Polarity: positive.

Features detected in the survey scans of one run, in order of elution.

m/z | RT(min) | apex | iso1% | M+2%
272.936 | 5.73 | 8.4e3 | - | -
266.284 | 5.73 | 8.3e3 | - | -
216.950 | 5.73 | 3.0e3 | - | -
322.270 | 5.74 | 1.1e4 | 21 | -
149.059 | 5.74 | 7.1e3 | - | -
252.269 | 5.74 | 6.5e3 | 19 | -
264.268 | 5.74 | 5.3e3 | - | -
225.911 | 5.74 | 3.0e3 | - | -
337.104 | 5.75 | 7.0e3 | - | -
257.975 | 5.75 | 3.8e3 | - | -
272.933 | 5.76 | 8.4e3 | - | -
363.147 | 5.76 | 4.7e3 | 19 | -
445.339 | 5.76 | 3.2e3 | 31 | -
358.168 | 5.76 | 6.0e3 | - | -
125.087 | 5.77 | 2.8e3 | - | -
245.615 | 5.77 | 4.8e3 | - | -
311.257 | 5.77 | 3.2e3 | - | -
434.266 | 5.77 | 2.8e3 | 31 | -
490.222 | 5.78 | 5.0e3 | 26 | -
447.179 | 5.78 | 4.0e3 | 22 | -
392.313 | 5.78 | 3.8e3 | - | -
474.260 | 5.79 | 4.0e3 | - | -
219.896 | 5.79 | 2.9e3 | - | -
578.276 | 5.80 | 1.5e4 | 30 | 7
494.554 | 5.80 | 8.5e3 | - | -
308.615 | 5.80 | 7.1e3 | 12 | -
374.315 | 5.80 | 6.8e3 | 25 | -
595.266 | 5.80 | 4.6e3 | 28 | -
275.644 | 5.80 | 3.5e3 | - | -
258.650 | 5.80 | 3.5e3 | 42 | -
300.627 | 5.80 | 2.7e3 | 25 | -
242.282 | 5.81 | 7.8e3 | - | -
258.653 | 5.81 | 3.3e3 | - | -
169.045 | 5.82 | 4.3e3 | - | -
482.326 | 5.82 | 6.4e3 | 27 | -
446.323 | 5.82 | 3.5e3 | 35 | -
255.193 | 5.83 | 2.1e4 | 12 | -
304.301 | 5.84 | 7.3e3 | 23 | -
258.278 | 5.84 | 6.6e3 | 20 | -
322.294 | 5.84 | 3.5e3 | 21 | -
